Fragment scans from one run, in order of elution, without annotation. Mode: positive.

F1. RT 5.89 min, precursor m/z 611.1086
| m/z | rel. int. |
|---|---|
| 210.1147 | 13 |
| 177.1111 | 76 |
| 168.1082 | 13 |
| 166.0886 | 29 |
| 155.0992 | 18 |
| 146.0934 | 20 |
| 144.0764 | 33 |
| 133.0860 | 100 |
| 124.0800 | 38 |
| 102.0678 | 37 |

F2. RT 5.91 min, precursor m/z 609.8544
| m/z | rel. int. |
|---|---|
| 221.1370 | 21 |
| 188.1030 | 15 |
| 177.1106 | 96 |
| 166.0890 | 20 |
| 155.0976 | 14 |
| 146.0928 | 40 |
| 144.0764 | 25 |
| 133.0856 | 100 |
| 124.0802 | 57 |
| 102.0672 | 39 |

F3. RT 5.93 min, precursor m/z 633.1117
| m/z | rel. int. |
|---|---|
| 633.1027 | 39 |
| 188.1014 | 16 |
| 177.1113 | 60 |
| 166.0904 | 27 |
| 155.0980 | 17 |
| 146.0929 | 20 |
| 144.0762 | 21 |
| 133.0858 | 100 |
| 124.0805 | 31 |
| 102.0670 | 29 |

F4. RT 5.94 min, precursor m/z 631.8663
| m/z | rel. int. |
|---|---|
| 221.1381 | 15 |
| 188.1018 | 16 |
| 177.1121 | 75 |
| 166.0883 | 20 |
| 155.0983 | 11 |
| 146.0929 | 30 |
| 144.0760 | 24 |
| 133.0854 | 100 |
| 124.0803 | 44 |
| 102.0678 | 35 |

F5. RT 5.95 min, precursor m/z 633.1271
| m/z | rel. int. |
|---|---|
| 232.1265 | 10 |
| 221.1369 | 10 |
| 177.1115 | 55 |
| 166.0905 | 12 |
| 155.0986 | 19 |
| 146.0928 | 23 |
| 144.0764 | 19 |
| 133.0859 | 100 |
| 124.0801 | 42 |
| 102.0675 | 45 |

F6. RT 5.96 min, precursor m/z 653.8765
| m/z | rel. int. |
|---|---|
| 210.1138 | 20 |
| 188.1023 | 22 |
| 177.1115 | 67 |
| 166.0884 | 42 |
| 155.0982 | 22 |
| 146.0939 | 30 |
| 144.0767 | 35 |
| 133.0863 | 100 |
| 124.0807 | 27 |
| 102.0677 | 35 |

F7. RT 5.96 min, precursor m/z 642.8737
| m/z | rel. int. |
|---|---|
| 221.1376 | 17 |
| 188.1021 | 13 |
| 177.1114 | 66 |
| 166.0891 | 14 |
| 155.0979 | 11 |
| 146.0928 | 27 |
| 144.0752 | 23 |
| 133.0854 | 100 |
| 124.0802 | 29 |
| 102.0677 | 55 |

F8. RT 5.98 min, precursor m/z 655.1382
| m/z | rel. int. |
|---|---|
| 221.1366 | 16 |
| 177.1114 | 67 |
| 175.0948 | 10 |
| 166.0888 | 21 |
| 155.0979 | 25 |
| 146.0926 | 28 |
| 144.0757 | 24 |
| 133.0862 | 100 |
| 124.0809 | 42 |
| 102.0683 | 56 |

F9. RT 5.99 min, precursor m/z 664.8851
| m/z | rel. int. |
|---|---|
| 221.1372 | 18 |
| 188.1018 | 20 |
| 177.1115 | 73 |
| 166.0893 | 18 |
| 155.0987 | 18 |
| 146.0927 | 25 |
| 144.0763 | 21 |
| 133.0860 | 100 |
| 124.0808 | 41 |
| 102.0677 | 39 |

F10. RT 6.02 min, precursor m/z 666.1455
| m/z | rel. int. |
|---|---|
| 221.1369 | 16 |
| 177.1123 | 71 |
| 166.0897 | 25 |
| 155.0988 | 22 |
| 146.0927 | 33 |
| 144.0753 | 32 |
| 134.0895 | 12 |
| 133.0856 | 100 |
| 124.0808 | 44 |
| 102.0676 | 56 |

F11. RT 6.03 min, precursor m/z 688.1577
| m/z | rel. int. |
|---|---|
| 221.1371 | 19 |
| 188.1022 | 12 |
| 177.1118 | 55 |
| 166.0894 | 28 |
| 155.0983 | 12 |
| 146.0937 | 28 |
| 144.0771 | 26 |
| 133.0860 | 100 |
| 124.0800 | 37 |
| 102.0677 | 47 |

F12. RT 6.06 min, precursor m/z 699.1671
| m/z | rel. int. |
|---|---|
| 221.1374 | 13 |
| 210.1151 | 13 |
| 177.1112 | 67 |
| 166.0888 | 23 |
| 155.0986 | 27 |
| 146.0936 | 30 |
| 144.0762 | 27 |
| 133.0861 | 100 |
| 124.0803 | 45 |
| 102.0674 | 43 |

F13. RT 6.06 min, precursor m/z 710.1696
| m/z | rel. int. |
|---|---|
| 221.1380 | 21 |
| 188.1028 | 20 |
| 177.1113 | 63 |
| 166.0886 | 24 |
| 155.0986 | 19 |
| 146.0936 | 36 |
| 144.0768 | 23 |
| 133.0858 | 100 |
| 124.0805 | 32 |
| 102.0674 | 43 |

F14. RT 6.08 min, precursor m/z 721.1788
| m/z | rel. int. |
|---|---|
| 221.1376 | 16 |
| 188.1024 | 19 |
| 177.1117 | 63 |
| 166.0891 | 19 |
| 155.0991 | 22 |
| 146.0935 | 26 |
| 144.0763 | 24 |
| 133.0858 | 100 |
| 124.0802 | 30 |
| 102.0674 | 49 |

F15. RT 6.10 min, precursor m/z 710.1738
| m/z | rel. int. |
|---|---|
| 221.1358 | 15 |
| 188.1023 | 17 |
| 177.1118 | 67 |
| 166.0898 | 15 |
| 155.0992 | 33 |
| 146.0933 | 40 |
| 144.0774 | 23 |
| 133.0863 | 100 |
| 124.0797 | 51 |
| 102.0677 | 46 |

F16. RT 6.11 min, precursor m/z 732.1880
| m/z | rel. int. |
|---|---|
| 221.1373 | 14 |
| 188.1022 | 13 |
| 177.1121 | 62 |
| 166.0902 | 17 |
| 155.0983 | 19 |
| 146.0929 | 28 |
| 144.0764 | 18 |
| 133.0861 | 100 |
| 124.0805 | 45 |
| 102.0675 | 37 |

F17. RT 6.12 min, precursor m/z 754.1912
| m/z | rel. int. |
|---|---|
| 221.1379 | 19 |
| 177.1118 | 72 |
| 168.1064 | 12 |
| 166.0894 | 26 |
| 155.0987 | 23 |
| 146.0936 | 31 |
| 144.0769 | 28 |
| 133.0863 | 100 |
| 124.0807 | 41 |
| 102.0679 | 38 |

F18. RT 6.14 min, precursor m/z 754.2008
| m/z | rel. int. |
|---|---|
| 221.1373 | 17 |
| 188.1032 | 11 |
| 177.1114 | 75 |
| 166.0892 | 17 |
| 155.0983 | 23 |
| 146.0925 | 28 |
| 144.0763 | 18 |
| 133.0861 | 100 |
| 124.0802 | 37 |
| 102.0674 | 35 |

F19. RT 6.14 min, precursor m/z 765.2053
| m/z | rel. int. |
|---|---|
| 221.1366 | 18 |
| 188.1028 | 11 |
| 177.1118 | 50 |
| 166.0891 | 16 |
| 155.0985 | 18 |
| 146.0938 | 27 |
| 144.0759 | 17 |
| 133.0859 | 100 |
| 124.0802 | 31 |
| 102.0678 | 30 |

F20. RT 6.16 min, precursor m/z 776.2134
| m/z | rel. int. |
|---|---|
| 221.1371 | 20 |
| 177.1117 | 59 |
| 168.1062 | 14 |
| 166.0897 | 13 |
| 155.0983 | 26 |
| 146.0934 | 25 |
| 144.0763 | 19 |
| 133.0860 | 100 |
| 124.0809 | 44 |
| 102.0678 | 40 |

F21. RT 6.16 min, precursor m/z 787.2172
| m/z | rel. int. |
|---|---|
| 221.1374 | 17 |
| 188.1019 | 14 |
| 177.1119 | 62 |
| 166.0889 | 19 |
| 155.0982 | 14 |
| 146.0932 | 28 |
| 144.0768 | 18 |
| 133.0864 | 100 |
| 124.0804 | 36 |
| 102.0679 | 37 |

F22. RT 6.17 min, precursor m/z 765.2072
| m/z | rel. int. |
|---|---|
| 221.1370 | 18 |
| 177.1114 | 54 |
| 168.1064 | 11 |
| 166.0890 | 12 |
| 155.0979 | 21 |
| 146.0934 | 32 |
| 144.0756 | 14 |
| 133.0858 | 100 |
| 124.0800 | 35 |
| 102.0678 | 45 |

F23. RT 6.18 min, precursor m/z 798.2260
| m/z | rel. int. |
|---|---|
| 221.1371 | 16 |
| 177.1113 | 76 |
| 168.1055 | 12 |
| 166.0885 | 18 |
| 155.0984 | 22 |
| 146.0929 | 23 |
| 144.0767 | 16 |
| 133.0861 | 100 |
| 124.0801 | 43 |
| 102.0674 | 35 |

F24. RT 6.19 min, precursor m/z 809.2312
| m/z | rel. int. |
|---|---|
| 221.1364 | 18 |
| 188.1020 | 14 |
| 177.1121 | 60 |
| 168.1057 | 14 |
| 166.0895 | 19 |
| 155.0976 | 20 |
| 146.0930 | 33 |
| 133.0858 | 100 |
| 124.0803 | 36 |
| 102.0680 | 32 |

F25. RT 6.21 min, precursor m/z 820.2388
| m/z | rel. int. |
|---|---|
| 221.1382 | 15 |
| 188.1021 | 12 |
| 177.1116 | 71 |
| 168.1050 | 14 |
| 155.0987 | 22 |
| 146.0930 | 29 |
| 144.0766 | 13 |
| 133.0861 | 100 |
| 124.0804 | 33 |
| 102.0677 | 39 |

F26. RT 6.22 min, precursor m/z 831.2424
| m/z | rel. int. |
|---|---|
| 221.1370 | 23 |
| 177.1113 | 63 |
| 168.1056 | 16 |
| 166.0889 | 13 |
| 155.0985 | 22 |
| 146.0929 | 30 |
| 144.0759 | 21 |
| 133.0860 | 100 |
| 124.0802 | 40 |
| 102.0681 | 29 |

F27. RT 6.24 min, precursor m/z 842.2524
| m/z | rel. int. |
|---|---|
| 221.1380 | 17 |
| 177.1115 | 69 |
| 168.1053 | 13 |
| 166.0893 | 16 |
| 155.0978 | 17 |
| 146.0933 | 29 |
| 144.0755 | 17 |
| 133.0863 | 100 |
| 124.0806 | 34 |
| 102.0677 | 28 |

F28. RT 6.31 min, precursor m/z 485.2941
| m/z | rel. int. |
|---|---|
| 251.0789 | 29 |
| 196.0812 | 23 |
| 178.1147 | 32 |
| 177.1125 | 100 |
| 146.0932 | 29 |
| 133.0864 | 76 |
| 131.0597 | 27 |
| 124.0791 | 32 |
| 117.0905 | 29 |
| 102.0676 | 67 |

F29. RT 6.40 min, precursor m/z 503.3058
| m/z | rel. int. |
|---|---|
| 218.0965 | 44 |
| 196.0845 | 48 |
| 177.1124 | 78 |
| 168.1082 | 36 |
| 152.0606 | 38 |
| 146.0941 | 33 |
| 133.0863 | 100 |
| 131.0586 | 39 |
| 124.0830 | 55 |
| 102.0676 | 77 |

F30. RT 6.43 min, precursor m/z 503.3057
| m/z | rel. int. |
|---|---|
| 233.0664 | 28 |
| 221.1345 | 25 |
| 196.0861 | 26 |
| 177.1102 | 60 |
| 174.0697 | 23 |
| 139.0496 | 27 |
| 133.0860 | 100 |
| 131.0584 | 36 |
| 124.0808 | 46 |
| 102.0677 | 28 |

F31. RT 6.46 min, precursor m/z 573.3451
| m/z | rel. int. |
|---|---|
| 196.0831 | 15 |
| 177.1110 | 52 |
| 174.0722 | 17 |
| 166.0889 | 23 |
| 146.0940 | 34 |
| 144.0750 | 28 |
| 134.0891 | 17 |
| 133.0859 | 100 |
| 124.0800 | 51 |
| 102.0682 | 52 |

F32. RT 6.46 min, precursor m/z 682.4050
| m/z | rel. int. |
|---|---|
| 232.1277 | 17 |
| 221.1389 | 17 |
| 188.1024 | 22 |
| 177.1114 | 72 |
| 166.0895 | 36 |
| 146.0933 | 30 |
| 144.0766 | 35 |
| 133.0861 | 100 |
| 124.0810 | 39 |
| 102.0677 | 52 |

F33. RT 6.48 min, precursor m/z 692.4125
| m/z | rel. int. |
|---|---|
| 210.1123 | 21 |
| 188.1031 | 27 |
| 177.1109 | 73 |
| 166.0880 | 33 |
| 155.0975 | 23 |
| 146.0931 | 43 |
| 144.0759 | 40 |
| 133.0859 | 100 |
| 124.0800 | 43 |
| 102.0684 | 32 |

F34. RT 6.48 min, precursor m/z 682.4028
| m/z | rel. int. |
|---|---|
| 210.1146 | 14 |
| 188.1021 | 35 |
| 177.1111 | 78 |
| 166.0890 | 48 |
| 155.0984 | 18 |
| 146.0928 | 36 |
| 144.0761 | 42 |
| 133.0858 | 100 |
| 124.0801 | 52 |
| 102.0675 | 55 |

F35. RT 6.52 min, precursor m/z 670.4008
| m/z | rel. int. |
|---|---|
| 221.1380 | 25 |
| 188.1021 | 42 |
| 177.1121 | 100 |
| 166.0890 | 52 |
| 155.0963 | 24 |
| 146.0940 | 25 |
| 144.0767 | 55 |
| 133.0857 | 94 |
| 124.0800 | 53 |
| 102.0669 | 35 |

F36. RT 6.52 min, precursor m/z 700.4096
| m/z | rel. int. |
|---|---|
| 232.1273 | 23 |
| 210.1178 | 17 |
| 188.1018 | 39 |
| 177.1112 | 71 |
| 166.0892 | 38 |
| 146.0924 | 39 |
| 144.0771 | 35 |
| 133.0863 | 100 |
| 124.0811 | 47 |
| 102.0691 | 27 |

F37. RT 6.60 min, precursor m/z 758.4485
| m/z | rel. int. |
|---|---|
| 210.1174 | 46 |
| 177.1110 | 100 |
| 175.0914 | 49 |
| 166.0866 | 50 |
| 136.0745 | 57 |
| 133.0848 | 58 |
| 129.1024 | 37 |
| 120.0795 | 44 |
| 110.0725 | 44 |
| 102.0708 | 53 |

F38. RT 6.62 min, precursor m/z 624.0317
| m/z | rel. int. |
|---|---|
| 624.0322 | 3 |
| 622.0281 | 100 |
| 558.0171 | 5 |
| 540.0049 | 14 |
| 477.9871 | 6 |
| 475.9900 | 3 |
| 455.9863 | 3 |
| 415.9692 | 2 |
| 413.9757 | 2 |
| 393.9699 | 3 |

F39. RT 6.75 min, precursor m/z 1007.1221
| m/z | rel. int. |
|---|---|
| 996.5558 | 29 |
| 840.3802 | 34 |
| 824.0057 | 54 |
| 823.5071 | 38 |
| 772.9822 | 29 |
| 716.9466 | 29 |
| 259.1055 | 45 |
| 216.0970 | 42 |
| 129.1023 | 75 |
| 120.0803 | 100 |

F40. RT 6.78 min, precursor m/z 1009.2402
| m/z | rel. int. |
|---|---|
| 889.0275 | 25 |
| 824.0071 | 45 |
| 823.5057 | 43 |
| 716.4355 | 36 |
| 277.1188 | 22 |
| 259.1052 | 34 |
| 216.0967 | 34 |
| 173.1271 | 28 |
| 129.1016 | 56 |
| 120.0803 | 100 |

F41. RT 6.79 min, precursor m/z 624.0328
| m/z | rel. int. |
|---|---|
| 624.0302 | 3 |
| 622.0282 | 100 |
| 558.0159 | 4 |
| 541.0030 | 2 |
| 540.0047 | 13 |
| 477.9880 | 5 |
| 475.9917 | 3 |
| 455.9860 | 3 |
| 393.9702 | 3 |

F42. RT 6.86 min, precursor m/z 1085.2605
| m/z | rel. int. |
|---|---|
| 1047.5989 | 74 |
| 1047.0956 | 59 |
| 840.3933 | 60 |
| 823.5051 | 68 |
| 277.1174 | 52 |
| 216.0969 | 51 |
| 186.1276 | 58 |
| 159.0834 | 52 |
| 129.1025 | 98 |
| 120.0814 | 100 |

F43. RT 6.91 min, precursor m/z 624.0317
| m/z | rel. int. |
|---|---|
| 624.0309 | 2 |
| 622.0288 | 100 |
| 558.0153 | 5 |
| 541.0060 | 2 |
| 540.0034 | 13 |
| 477.9884 | 6 |
| 475.9931 | 4 |
| 455.9838 | 3 |
| 415.9702 | 2 |
| 393.9696 | 4 |

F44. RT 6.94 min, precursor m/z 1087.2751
| m/z | rel. int. |
|---|---|
| 1047.5840 | 42 |
| 996.5505 | 32 |
| 824.0105 | 47 |
| 356.1494 | 34 |
| 259.1082 | 38 |
| 216.0987 | 39 |
| 188.1031 | 32 |
| 168.0699 | 34 |
| 129.1050 | 80 |
| 120.0809 | 100 |

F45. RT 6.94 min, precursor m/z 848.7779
| m/z | rel. int. |
|---|---|
| 812.4327 | 38 |
| 725.3962 | 35 |
| 237.1341 | 69 |
| 166.0602 | 44 |
| 159.0911 | 54 |
| 136.0750 | 100 |
| 130.0667 | 34 |
| 129.1021 | 87 |
| 120.0802 | 74 |
| 110.0713 | 48 |

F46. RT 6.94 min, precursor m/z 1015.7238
| m/z | rel. int. |
|---|---|
| 672.8121 | 36 |
| 357.1729 | 33 |
| 350.2144 | 40 |
| 316.1685 | 36 |
| 251.1489 | 34 |
| 237.1309 | 100 |
| 159.0899 | 35 |
| 129.1025 | 64 |
| 120.0788 | 42 |
| 110.0725 | 36 |

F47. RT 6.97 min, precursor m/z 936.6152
| m/z | rel. int. |
|---|---|
| 284.1236 | 38 |
| 237.1337 | 68 |
| 213.0837 | 57 |
| 169.0987 | 39 |
| 159.0917 | 39 |
| 137.0797 | 36 |
| 136.0780 | 54 |
| 129.1020 | 100 |
| 120.0803 | 79 |
| 110.0718 | 87 |

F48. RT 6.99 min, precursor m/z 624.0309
| m/z | rel. int. |
|---|---|
| 624.0299 | 2 |
| 622.0284 | 100 |
| 558.0151 | 5 |
| 541.0069 | 2 |
| 540.0059 | 12 |
| 477.9873 | 6 |
| 475.9919 | 4 |
| 455.9865 | 3 |
| 413.9756 | 2 |
| 393.9687 | 3 |

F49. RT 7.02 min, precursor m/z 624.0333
| m/z | rel. int. |
|---|---|
| 624.0338 | 3 |
| 622.0287 | 100 |
| 558.0162 | 4 |
| 541.0078 | 2 |
| 540.0040 | 16 |
| 477.9893 | 5 |
| 475.9915 | 4 |
| 455.9879 | 3 |
| 413.9765 | 2 |
| 393.9688 | 3 |

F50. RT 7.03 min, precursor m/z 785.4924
| m/z | rel. int. |
|---|---|
| 717.4507 | 25 |
| 716.9472 | 31 |
| 549.6675 | 22 |
| 205.1057 | 41 |
| 201.1236 | 30 |
| 187.0704 | 26 |
| 136.0743 | 37 |
| 129.1021 | 100 |
| 120.0797 | 96 |
| 110.0720 | 24 |

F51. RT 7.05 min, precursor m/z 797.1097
| m/z | rel. int. |
|---|---|
| 237.1330 | 26 |
| 212.1038 | 34 |
| 209.1401 | 27 |
| 185.1631 | 55 |
| 169.0960 | 27 |
| 141.1015 | 29 |
| 136.0743 | 45 |
| 129.1018 | 100 |
| 120.0802 | 84 |
| 110.0728 | 81 |

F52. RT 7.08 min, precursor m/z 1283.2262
| m/z | rel. int. |
|---|---|
| 470.2211 | 46 |
| 357.1717 | 52 |
| 357.1379 | 73 |
| 343.1647 | 43 |
| 244.0945 | 100 |
| 229.0850 | 65 |
| 216.0978 | 46 |
| 133.0605 | 42 |
| 120.0797 | 52 |
| 104.0516 | 57 |

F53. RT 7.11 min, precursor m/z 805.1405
| m/z | rel. int. |
|---|---|
| 799.3930 | 28 |
| 345.1716 | 28 |
| 284.1271 | 28 |
| 201.1207 | 32 |
| 159.0908 | 31 |
| 136.0735 | 46 |
| 130.0636 | 39 |
| 129.1021 | 100 |
| 120.0792 | 37 |
| 110.0704 | 45 |

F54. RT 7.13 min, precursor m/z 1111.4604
| m/z | rel. int. |
|---|---|
| 374.1635 | 30 |
| 358.1369 | 33 |
| 357.1378 | 77 |
| 246.1092 | 60 |
| 244.0923 | 100 |
| 229.0812 | 43 |
| 228.1342 | 31 |
| 191.1031 | 38 |
| 129.1017 | 39 |
| 120.0802 | 50 |

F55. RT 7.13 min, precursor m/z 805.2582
| m/z | rel. int. |
|---|---|
| 240.0990 | 46 |
| 226.1173 | 58 |
| 213.0820 | 53 |
| 185.1664 | 49 |
| 173.1250 | 50 |
| 159.0910 | 65 |
| 129.1019 | 100 |
| 120.0809 | 92 |
| 115.0852 | 45 |
| 110.0725 | 49 |

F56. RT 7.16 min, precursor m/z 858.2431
| m/z | rel. int. |
|---|---|
| 616.1727 | 34 |
| 213.0875 | 38 |
| 209.0953 | 34 |
| 201.1243 | 31 |
| 197.1290 | 25 |
| 159.0886 | 82 |
| 136.0760 | 47 |
| 129.1022 | 100 |
| 120.0803 | 56 |
| 110.0711 | 31 |

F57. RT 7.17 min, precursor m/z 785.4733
| m/z | rel. int. |
|---|---|
| 300.1532 | 32 |
| 216.0976 | 40 |
| 159.0877 | 47 |
| 141.0996 | 34 |
| 136.0752 | 47 |
| 130.1042 | 28 |
| 129.1011 | 100 |
| 120.0818 | 80 |
| 110.0696 | 34 |
| 102.0529 | 32 |

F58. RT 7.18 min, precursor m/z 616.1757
| m/z | rel. int. |
|---|---|
| 616.1760 | 100 |
| 614.1778 | 6 |
| 559.1694 | 3 |
| 558.1656 | 14 |
| 557.1625 | 44 |
| 556.1674 | 1 |
| 555.1649 | 3 |
| 543.1464 | 1 |
| 499.1530 | 1 |
| 498.1487 | 3 |

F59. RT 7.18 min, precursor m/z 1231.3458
| m/z | rel. int. |
|---|---|
| 1231.3456 | 33 |
| 1229.3420 | 7 |
| 618.1791 | 8 |
| 617.1757 | 10 |
| 616.1725 | 48 |
| 615.1671 | 100 |
| 614.1746 | 6 |
| 613.1685 | 15 |
| 572.1819 | 10 |
| 571.1790 | 19 |

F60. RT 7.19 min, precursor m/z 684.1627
| m/z | rel. int. |
|---|---|
| 657.1694 | 30 |
| 656.1674 | 100 |
| 639.1549 | 22 |
| 638.1564 | 25 |
| 622.0237 | 31 |
| 595.1635 | 41 |
| 594.1678 | 55 |
| 522.1396 | 44 |
| 521.1365 | 84 |
| 159.0877 | 18 |

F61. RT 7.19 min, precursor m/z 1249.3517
| m/z | rel. int. |
|---|---|
| 1233.3669 | 19 |
| 1232.3474 | 53 |
| 1231.3549 | 60 |
| 1230.3475 | 17 |
| 617.1756 | 33 |
| 616.1740 | 95 |
| 615.1674 | 100 |
| 614.1819 | 18 |
| 571.1760 | 19 |
| 188.0902 | 11 |

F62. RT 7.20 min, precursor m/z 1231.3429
| m/z | rel. int. |
|---|---|
| 1231.3445 | 49 |
| 1229.3425 | 4 |
| 617.1751 | 18 |
| 616.1718 | 53 |
| 615.1678 | 100 |
| 614.1828 | 6 |
| 613.1635 | 8 |
| 572.1786 | 11 |
| 571.1791 | 32 |
| 498.1490 | 8 |

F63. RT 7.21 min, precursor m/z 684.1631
| m/z | rel. int. |
|---|---|
| 657.1707 | 50 |
| 656.1653 | 91 |
| 639.1599 | 35 |
| 638.1559 | 35 |
| 622.0276 | 35 |
| 595.1711 | 29 |
| 594.1645 | 58 |
| 579.1407 | 28 |
| 539.1473 | 25 |
| 521.1354 | 100 |

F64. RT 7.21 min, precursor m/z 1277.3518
| m/z | rel. int. |
|---|---|
| 1233.3523 | 21 |
| 1232.3436 | 47 |
| 1231.3433 | 56 |
| 1230.3473 | 9 |
| 1229.3304 | 9 |
| 617.1773 | 19 |
| 616.1705 | 58 |
| 615.1676 | 100 |
| 572.1811 | 9 |
| 571.1727 | 19 |

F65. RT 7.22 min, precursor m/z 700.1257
| m/z | rel. int. |
|---|---|
| 691.1478 | 16 |
| 690.1340 | 42 |
| 673.1342 | 46 |
| 672.1319 | 100 |
| 655.1259 | 27 |
| 654.1179 | 31 |
| 617.1839 | 17 |
| 616.1758 | 23 |
| 159.0925 | 16 |
| 120.0800 | 15 |

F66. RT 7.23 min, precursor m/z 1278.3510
| m/z | rel. int. |
|---|---|
| 1234.3446 | 9 |
| 1233.3535 | 33 |
| 1232.3446 | 52 |
| 1231.3469 | 55 |
| 617.1729 | 15 |
| 616.1701 | 62 |
| 615.1658 | 100 |
| 597.1497 | 8 |
| 572.1776 | 13 |
| 571.1785 | 27 |

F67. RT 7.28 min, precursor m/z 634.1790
| m/z | rel. int. |
|---|---|
| 632.1892 | 13 |
| 618.1813 | 15 |
| 617.1801 | 22 |
| 616.1746 | 100 |
| 614.1846 | 17 |
| 557.1624 | 19 |
| 254.1415 | 15 |
| 166.0894 | 14 |
| 133.0914 | 13 |
| 120.0802 | 22 |

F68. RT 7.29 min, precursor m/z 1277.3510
| m/z | rel. int. |
|---|---|
| 1233.3646 | 23 |
| 1232.3508 | 37 |
| 1231.3438 | 57 |
| 1229.3591 | 9 |
| 617.1738 | 20 |
| 616.1705 | 68 |
| 615.1657 | 100 |
| 613.1752 | 14 |
| 572.1766 | 12 |
| 571.1775 | 29 |

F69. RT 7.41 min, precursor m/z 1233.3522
| m/z | rel. int. |
|---|---|
| 1233.3439 | 19 |
| 1231.3521 | 52 |
| 616.1718 | 54 |
| 615.1661 | 100 |
| 572.2034 | 13 |
| 571.1676 | 29 |
| 188.0877 | 20 |
| 138.0565 | 12 |
| 136.0795 | 13 |
| 110.0684 | 20 |

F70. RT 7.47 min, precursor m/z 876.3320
| m/z | rel. int. |
|---|---|
| 481.7436 | 41 |
| 244.0898 | 38 |
| 216.1308 | 42 |
| 200.1387 | 39 |
| 188.0906 | 79 |
| 136.0750 | 100 |
| 130.0667 | 46 |
| 129.1020 | 57 |
| 120.0827 | 70 |
| 110.0714 | 85 |

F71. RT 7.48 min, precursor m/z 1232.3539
| m/z | rel. int. |
|---|---|
| 1232.3562 | 52 |
| 617.1694 | 35 |
| 616.1653 | 100 |
| 615.1626 | 96 |
| 498.1459 | 25 |
| 340.1768 | 23 |
| 204.0920 | 25 |
| 188.0900 | 66 |
| 173.1296 | 22 |
| 138.0555 | 36 |

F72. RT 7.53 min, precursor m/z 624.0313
| m/z | rel. int. |
|---|---|
| 624.0316 | 3 |
| 622.0287 | 100 |
| 558.0142 | 5 |
| 541.0051 | 2 |
| 540.0045 | 16 |
| 477.9874 | 6 |
| 475.9919 | 4 |
| 455.9863 | 3 |
| 413.9771 | 3 |
| 393.9690 | 4 |

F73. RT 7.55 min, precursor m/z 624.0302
| m/z | rel. int. |
|---|---|
| 624.0323 | 3 |
| 622.0287 | 100 |
| 558.0157 | 5 |
| 540.0052 | 13 |
| 477.9883 | 7 |
| 475.9919 | 4 |
| 455.9868 | 3 |
| 413.9759 | 2 |
| 393.9695 | 4 |

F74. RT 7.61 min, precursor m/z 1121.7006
| m/z | rel. int. |
|---|---|
| 794.4045 | 71 |
| 525.2618 | 72 |
| 454.2286 | 60 |
| 429.1874 | 96 |
| 315.1252 | 80 |
| 244.0903 | 77 |
| 211.1435 | 59 |
| 138.0544 | 75 |
| 136.0735 | 88 |
| 120.0796 | 100 |

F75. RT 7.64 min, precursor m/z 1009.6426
| m/z | rel. int. |
|---|---|
| 454.2241 | 60 |
| 326.1691 | 98 |
| 315.1261 | 94 |
| 244.0933 | 79 |
| 204.1332 | 50 |
| 185.1259 | 49 |
| 183.1479 | 79 |
| 136.0765 | 100 |
| 129.1010 | 65 |
| 120.0810 | 91 |

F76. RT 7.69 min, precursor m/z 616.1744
| m/z | rel. int. |
|---|---|
| 616.1750 | 100 |
| 614.1792 | 9 |
| 559.1658 | 6 |
| 558.1646 | 24 |
| 557.1615 | 52 |
| 556.1700 | 3 |
| 555.1671 | 5 |
| 543.1451 | 3 |
| 499.1500 | 3 |
| 498.1461 | 6 |

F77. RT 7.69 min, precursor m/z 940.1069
| m/z | rel. int. |
|---|---|
| 824.0016 | 37 |
| 823.5165 | 34 |
| 716.9548 | 34 |
| 716.4359 | 35 |
| 215.1404 | 48 |
| 188.0872 | 36 |
| 136.0773 | 63 |
| 129.1010 | 75 |
| 120.0811 | 100 |
| 110.0713 | 37 |

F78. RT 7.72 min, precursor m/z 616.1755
| m/z | rel. int. |
|---|---|
| 616.1749 | 100 |
| 614.1787 | 7 |
| 559.1636 | 3 |
| 558.1669 | 14 |
| 557.1629 | 53 |
| 556.1755 | 2 |
| 555.1682 | 4 |
| 499.1506 | 2 |
| 498.1470 | 3 |

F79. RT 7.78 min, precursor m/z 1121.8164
| m/z | rel. int. |
|---|---|
| 1020.5739 | 51 |
| 795.4061 | 54 |
| 631.3397 | 63 |
| 591.2669 | 49 |
| 326.1651 | 100 |
| 315.1296 | 50 |
| 244.0887 | 63 |
| 138.0605 | 52 |
| 136.0765 | 69 |
| 120.0813 | 67 |

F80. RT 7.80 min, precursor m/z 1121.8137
| m/z | rel. int. |
|---|---|
| 907.4696 | 59 |
| 794.3992 | 66 |
| 326.1694 | 100 |
| 315.1257 | 91 |
| 314.1159 | 85 |
| 244.0915 | 63 |
| 242.1494 | 61 |
| 136.0750 | 78 |
| 129.1010 | 98 |
| 120.0804 | 68 |

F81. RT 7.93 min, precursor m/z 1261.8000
| m/z | rel. int. |
|---|---|
| 907.4894 | 52 |
| 794.4039 | 44 |
| 741.3229 | 43 |
| 454.2293 | 40 |
| 326.1674 | 100 |
| 314.1155 | 30 |
| 204.1323 | 35 |
| 199.1782 | 32 |
| 136.0756 | 36 |
| 120.0813 | 39 |

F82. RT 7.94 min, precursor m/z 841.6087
| m/z | rel. int. |
|---|---|
| 794.3809 | 36 |
| 547.2700 | 34 |
| 326.1706 | 47 |
| 242.1520 | 41 |
| 183.1474 | 43 |
| 171.1148 | 34 |
| 136.0741 | 36 |
| 129.1015 | 84 |
| 120.0807 | 63 |
| 110.0712 | 100 |

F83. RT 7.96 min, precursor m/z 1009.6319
| m/z | rel. int. |
|---|---|
| 907.4846 | 48 |
| 525.2718 | 41 |
| 478.1932 | 38 |
| 326.1721 | 48 |
| 315.1286 | 51 |
| 204.1323 | 45 |
| 138.0547 | 40 |
| 136.0745 | 90 |
| 129.1027 | 84 |
| 120.0811 | 100 |

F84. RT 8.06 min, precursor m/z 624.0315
| m/z | rel. int. |
|---|---|
| 624.0331 | 3 |
| 622.0283 | 100 |
| 558.0146 | 6 |
| 540.0057 | 16 |
| 477.9891 | 6 |
| 475.9919 | 4 |
| 455.9849 | 3 |
| 413.9739 | 3 |
| 393.9690 | 4 |
| 331.9548 | 3 |

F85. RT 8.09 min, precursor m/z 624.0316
| m/z | rel. int. |
|---|---|
| 624.0322 | 3 |
| 622.0287 | 100 |
| 558.0152 | 5 |
| 540.0054 | 14 |
| 477.9879 | 6 |
| 475.9925 | 4 |
| 455.9865 | 4 |
| 413.9750 | 3 |
| 393.9702 | 3 |
| 331.9529 | 2 |

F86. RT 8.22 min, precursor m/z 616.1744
| m/z | rel. int. |
|---|---|
| 616.1736 | 100 |
| 614.1768 | 8 |
| 559.1656 | 5 |
| 558.1666 | 16 |
| 557.1614 | 50 |
| 555.1619 | 4 |
| 544.1571 | 4 |
| 499.1502 | 3 |
| 498.1472 | 7 |
| 133.0835 | 3 |

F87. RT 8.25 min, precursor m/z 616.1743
| m/z | rel. int. |
|---|---|
| 616.1736 | 100 |
| 614.1786 | 12 |
| 559.1682 | 5 |
| 558.1620 | 28 |
| 557.1596 | 52 |
| 555.1629 | 4 |
| 499.1437 | 3 |
| 496.1577 | 3 |
| 435.8928 | 3 |
| 415.9897 | 3 |

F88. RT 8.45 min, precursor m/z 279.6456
| m/z | rel. int. |
|---|---|
| 226.0130 | 22 |
| 192.9555 | 28 |
| 184.0720 | 100 |
| 166.0616 | 39 |
| 162.9470 | 86 |
| 136.9314 | 53 |
| 125.0001 | 37 |
| 118.9209 | 45 |
| 112.9919 | 72 |
| 104.1083 | 44 |

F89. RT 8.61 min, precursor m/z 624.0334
| m/z | rel. int. |
|---|---|
| 624.0326 | 3 |
| 622.0287 | 100 |
| 558.0139 | 4 |
| 541.0076 | 2 |
| 540.0053 | 13 |
| 477.9888 | 6 |
| 475.9922 | 4 |
| 455.9883 | 3 |
| 393.9681 | 4 |
| 331.9542 | 2 |

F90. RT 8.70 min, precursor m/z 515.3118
| m/z | rel. int. |
|---|---|
| 478.3262 | 19 |
| 460.2487 | 7 |
| 459.2469 | 100 |
| 313.2718 | 34 |
| 184.0745 | 12 |
| 180.9566 | 7 |
| 162.9455 | 6 |
| 146.9820 | 20 |
| 105.1095 | 4 |
| 104.1074 | 45 |

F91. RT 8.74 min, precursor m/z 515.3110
| m/z | rel. int. |
|---|---|
| 485.7754 | 6 |
| 478.3300 | 13 |
| 460.2442 | 16 |
| 459.2457 | 100 |
| 339.2845 | 7 |
| 314.2756 | 6 |
| 313.2731 | 29 |
| 184.0715 | 9 |
| 146.9821 | 20 |
| 104.1071 | 26 |

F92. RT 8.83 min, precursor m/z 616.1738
| m/z | rel. int. |
|---|---|
| 616.1749 | 100 |
| 559.1746 | 15 |
| 558.1636 | 23 |
| 557.1581 | 45 |
| 437.2317 | 12 |
| 226.0063 | 12 |
| 184.0710 | 12 |
| 166.0904 | 15 |
| 152.0599 | 19 |
| 104.1047 | 14 |

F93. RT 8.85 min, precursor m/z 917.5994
| m/z | rel. int. |
|---|---|
| 481.3090 | 15 |
| 480.3069 | 100 |
| 462.2938 | 21 |
| 439.2970 | 15 |
| 438.2947 | 53 |
| 420.2870 | 8 |
| 419.2560 | 9 |
| 340.2897 | 27 |
| 339.2879 | 96 |
| 266.2821 | 17 |

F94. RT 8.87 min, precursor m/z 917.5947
| m/z | rel. int. |
|---|---|
| 481.3092 | 20 |
| 480.3079 | 88 |
| 462.2964 | 19 |
| 439.2953 | 16 |
| 438.2969 | 54 |
| 419.2504 | 17 |
| 340.2917 | 19 |
| 339.2898 | 100 |
| 284.2922 | 13 |
| 266.2825 | 19 |

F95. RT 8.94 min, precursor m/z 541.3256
| m/z | rel. int. |
|---|---|
| 511.7870 | 5 |
| 504.3410 | 11 |
| 486.2646 | 10 |
| 485.2623 | 100 |
| 485.0645 | 5 |
| 339.2861 | 35 |
| 184.0710 | 17 |
| 146.9825 | 17 |
| 124.9978 | 7 |
| 104.1078 | 45 |

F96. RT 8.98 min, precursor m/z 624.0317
| m/z | rel. int. |
|---|---|
| 624.0340 | 2 |
| 622.0284 | 100 |
| 558.0149 | 4 |
| 540.0035 | 11 |
| 477.9890 | 5 |
| 475.9919 | 3 |
| 455.9848 | 3 |
| 415.9722 | 2 |
| 393.9687 | 3 |

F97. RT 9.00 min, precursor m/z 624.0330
| m/z | rel. int. |
|---|---|
| 622.0289 | 100 |
| 558.0170 | 5 |
| 541.0034 | 3 |
| 540.0060 | 16 |
| 477.9886 | 6 |
| 475.9924 | 4 |
| 455.9880 | 3 |
| 415.9702 | 2 |
| 393.9688 | 4 |
| 331.9533 | 2 |

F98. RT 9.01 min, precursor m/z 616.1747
| m/z | rel. int. |
|---|---|
| 616.1741 | 100 |
| 614.1774 | 14 |
| 558.1622 | 12 |
| 558.0214 | 10 |
| 557.1671 | 34 |
| 504.7393 | 9 |
| 457.9679 | 11 |
| 221.1155 | 9 |
| 196.8344 | 9 |
| 102.0981 | 10 |

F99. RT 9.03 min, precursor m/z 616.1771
| m/z | rel. int. |
|---|---|
| 616.1771 | 100 |
| 614.1860 | 16 |
| 558.1641 | 14 |
| 558.0250 | 10 |
| 557.1644 | 62 |
| 438.0896 | 11 |
| 400.8517 | 14 |
| 243.1214 | 12 |
| 144.0732 | 10 |
| 104.1055 | 13 |

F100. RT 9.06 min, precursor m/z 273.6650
| m/z | rel. int. |
|---|---|
| 177.0666 | 12 |
| 172.9535 | 30 |
| 162.9452 | 11 |
| 154.9386 | 60 |
| 145.1125 | 11 |
| 136.9298 | 100 |
| 118.9203 | 22 |
| 104.0986 | 14 |
| 102.9258 | 18 |
| 97.9720 | 12 |

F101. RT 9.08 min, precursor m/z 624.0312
| m/z | rel. int. |
|---|---|
| 624.0319 | 2 |
| 622.0289 | 100 |
| 558.0145 | 4 |
| 540.0049 | 13 |
| 477.9886 | 4 |
| 475.9939 | 3 |
| 455.9863 | 3 |
| 393.9681 | 3 |
| 331.9525 | 2 |

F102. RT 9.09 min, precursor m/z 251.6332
| m/z | rel. int. |
|---|---|
| 210.9599 | 15 |
| 190.9571 | 15 |
| 176.9610 | 13 |
| 175.9533 | 25 |
| 168.9186 | 15 |
| 164.9332 | 11 |
| 154.9406 | 37 |
| 136.9305 | 100 |
| 125.0935 | 11 |
| 118.9207 | 68 |

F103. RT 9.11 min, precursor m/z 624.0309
| m/z | rel. int. |
|---|---|
| 624.0332 | 3 |
| 622.0286 | 100 |
| 558.0125 | 5 |
| 540.0056 | 12 |
| 477.9883 | 5 |
| 475.9934 | 4 |
| 455.9858 | 3 |
| 413.9778 | 2 |
| 393.9694 | 3 |
| 331.9524 | 3 |

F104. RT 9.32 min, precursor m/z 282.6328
| m/z | rel. int. |
|---|---|
| 216.9865 | 16 |
| 202.8630 | 15 |
| 192.9607 | 26 |
| 192.8757 | 15 |
| 190.8715 | 19 |
| 162.9488 | 27 |
| 154.9431 | 35 |
| 140.9285 | 15 |
| 136.9318 | 100 |
| 118.9188 | 56 |

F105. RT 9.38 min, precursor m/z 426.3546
| m/z | rel. int. |
|---|---|
| 426.3528 | 100 |
| 372.6721 | 11 |
| 367.2781 | 29 |
| 313.2686 | 14 |
| 297.2036 | 17 |
| 290.6805 | 13 |
| 265.2514 | 16 |
| 240.0969 | 13 |
| 144.0994 | 50 |
| 97.1032 | 11 |

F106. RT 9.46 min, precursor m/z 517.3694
| m/z | rel. int. |
|---|---|
| 517.3689 | 100 |
| 515.3150 | 3 |
| 459.8091 | 2 |
| 459.2409 | 4 |
| 366.0399 | 2 |
| 266.8447 | 2 |
| 240.0991 | 2 |
| 188.0962 | 2 |
| 152.0611 | 3 |
| 146.8655 | 2 |

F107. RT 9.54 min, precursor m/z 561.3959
| m/z | rel. int. |
|---|---|
| 561.3993 | 100 |
| 527.2883 | 13 |
| 477.2340 | 23 |
| 464.0266 | 12 |
| 451.3179 | 13 |
| 440.0831 | 18 |
| 416.1361 | 14 |
| 377.0997 | 12 |
| 368.4198 | 16 |
| 131.1096 | 12 |

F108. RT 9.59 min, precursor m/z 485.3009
| m/z | rel. int. |
|---|---|
| 479.2444 | 25 |
| 461.2301 | 46 |
| 445.2665 | 100 |
| 342.3063 | 34 |
| 341.3028 | 50 |
| 294.3116 | 26 |
| 210.9673 | 34 |
| 192.9566 | 39 |
| 176.9924 | 44 |
| 136.9319 | 33 |

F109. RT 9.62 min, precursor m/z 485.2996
| m/z | rel. int. |
|---|---|
| 445.2688 | 100 |
| 443.2272 | 20 |
| 342.3069 | 43 |
| 341.3022 | 50 |
| 310.3059 | 22 |
| 294.3116 | 33 |
| 290.9302 | 27 |
| 192.9572 | 25 |
| 176.9914 | 43 |
| 136.9300 | 20 |

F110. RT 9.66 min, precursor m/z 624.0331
| m/z | rel. int. |
|---|---|
| 624.0297 | 3 |
| 622.0287 | 100 |
| 558.0170 | 5 |
| 541.0093 | 2 |
| 540.0052 | 12 |
| 477.9873 | 6 |
| 475.9924 | 3 |
| 455.9865 | 3 |
| 413.9768 | 3 |
| 393.9713 | 2 |

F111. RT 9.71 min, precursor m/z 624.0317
| m/z | rel. int. |
|---|---|
| 624.0300 | 3 |
| 622.0290 | 100 |
| 558.0136 | 5 |
| 541.0060 | 3 |
| 540.0047 | 15 |
| 477.9880 | 6 |
| 475.9917 | 3 |
| 455.9856 | 3 |
| 413.9762 | 3 |
| 393.9690 | 4 |

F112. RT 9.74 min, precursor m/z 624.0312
| m/z | rel. int. |
|---|---|
| 624.0345 | 3 |
| 622.0291 | 100 |
| 558.0168 | 7 |
| 541.0076 | 2 |
| 540.0068 | 14 |
| 477.9883 | 7 |
| 475.9935 | 4 |
| 455.9850 | 3 |
| 413.9776 | 2 |
| 393.9681 | 4 |

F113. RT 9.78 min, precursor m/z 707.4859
| m/z | rel. int. |
|---|---|
| 707.4897 | 100 |
| 691.3804 | 9 |
| 650.4192 | 9 |
| 575.3143 | 9 |
| 474.2601 | 9 |
| 466.4478 | 10 |
| 455.2628 | 9 |
| 454.2528 | 9 |
| 184.0732 | 16 |
| 133.0871 | 11 |

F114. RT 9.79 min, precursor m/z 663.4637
| m/z | rel. int. |
|---|---|
| 663.4641 | 100 |
| 622.0239 | 33 |
| 438.2499 | 3 |
| 326.4070 | 4 |
| 221.1264 | 4 |
| 206.0938 | 4 |
| 201.0873 | 3 |
| 197.0970 | 3 |
| 184.0721 | 5 |
| 102.0740 | 3 |

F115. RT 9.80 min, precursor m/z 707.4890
| m/z | rel. int. |
|---|---|
| 707.4882 | 100 |
| 642.6767 | 5 |
| 624.0004 | 5 |
| 536.2790 | 5 |
| 459.1523 | 5 |
| 455.7513 | 5 |
| 440.7473 | 5 |
| 356.1488 | 6 |
| 229.1620 | 6 |
| 197.9053 | 5 |

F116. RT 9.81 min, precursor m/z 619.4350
| m/z | rel. int. |
|---|---|
| 619.4388 | 64 |
| 558.0145 | 41 |
| 540.0045 | 100 |
| 477.9897 | 42 |
| 475.9927 | 24 |
| 455.9871 | 18 |
| 415.9724 | 11 |
| 393.9680 | 29 |
| 331.9535 | 15 |
| 289.9380 | 11 |

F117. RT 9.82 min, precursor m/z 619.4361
| m/z | rel. int. |
|---|---|
| 619.4385 | 92 |
| 558.0160 | 37 |
| 540.0056 | 100 |
| 477.9880 | 40 |
| 475.9923 | 30 |
| 455.9856 | 17 |
| 415.9735 | 17 |
| 413.9764 | 13 |
| 393.9687 | 26 |
| 331.9503 | 14 |

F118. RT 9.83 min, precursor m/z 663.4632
| m/z | rel. int. |
|---|---|
| 663.4629 | 100 |
| 622.0269 | 30 |
| 593.5045 | 2 |
| 474.2122 | 3 |
| 309.1556 | 2 |
| 285.1021 | 3 |
| 279.8108 | 3 |
| 184.0760 | 4 |
| 155.1034 | 3 |
| 155.0638 | 3 |

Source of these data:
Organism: Homo sapiens
Acquired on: maXis
Preparation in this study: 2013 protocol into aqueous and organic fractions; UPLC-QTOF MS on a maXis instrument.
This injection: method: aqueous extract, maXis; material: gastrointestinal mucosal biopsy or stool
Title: Human dataset
